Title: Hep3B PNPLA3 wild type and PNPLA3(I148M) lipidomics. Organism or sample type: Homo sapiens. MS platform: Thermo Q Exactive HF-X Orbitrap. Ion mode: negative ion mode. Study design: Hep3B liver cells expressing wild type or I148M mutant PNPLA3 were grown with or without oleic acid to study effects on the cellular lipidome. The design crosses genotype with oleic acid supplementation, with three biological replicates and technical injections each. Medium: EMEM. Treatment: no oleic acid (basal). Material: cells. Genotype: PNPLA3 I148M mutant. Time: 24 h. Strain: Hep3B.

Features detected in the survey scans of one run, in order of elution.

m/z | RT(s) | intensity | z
686.5089 | 1021 | 4.3e4 | -
742.6320 | 1021 | 4.1e4 | 1
825.6865 | 1022 | 6.9e4 | -
430.0692 | 1022 | 4.9e4 | -
942.6207 | 1023 | 1.2e5 | 1
1021.6821 | 1024 | 8.2e4 | 1
839.6205 | 1024 | 7.1e4 | -
288.1399 | 1024 | 4.7e4 | -
714.5411 | 1024 | 4.1e4 | -
873.6777 | 1025 | 2.7e5 | 1
992.6641 | 1025 | 2.3e5 | 1
970.6679 | 1025 | 1.5e5 | 1
1060.6510 | 1025 | 1.1e5 | -
214.3543 | 1025 | 1.0e5 | -
473.2827 | 1025 | 1.0e5 | -
771.6400 | 1025 | 8.8e4 | 1
710.6493 | 1025 | 8.4e4 | -
685.5062 | 1025 | 7.1e4 | -
539.5048 | 1025 | 7.0e4 | -
481.3322 | 1025 | 5.9e4 | -
940.6479 | 1025 | 5.3e4 | -
312.1720 | 1025 | 4.9e4 | -
942.7259 | 1025 | 4.8e4 | -
778.6118 | 1025 | 9.8e4 | 1
983.7325 | 1025 | 8.7e4 | -
920.6764 | 1025 | 8.4e4 | 1
629.4436 | 1025 | 6.8e4 | -
1479.8930 | 1025 | 5.7e4 | -
239.1288 | 1025 | 4.7e4 | -
302.8318 | 1025 | 4.7e4 | -
243.1602 | 1025 | 4.1e4 | -
1411.9045 | 1026 | 2.7e5 | 1
953.6943 | 1026 | 2.2e5 | 1
766.6177 | 1026 | 2.2e5 | 1
698.6308 | 1026 | 1.6e5 | 1
214.3499 | 1026 | 1.2e5 | -
339.1999 | 1026 | 1.0e5 | -
778.6551 | 1026 | 8.3e4 | -
697.9626 | 1026 | 4.9e4 | -
217.1120 | 1026 | 4.8e4 | -
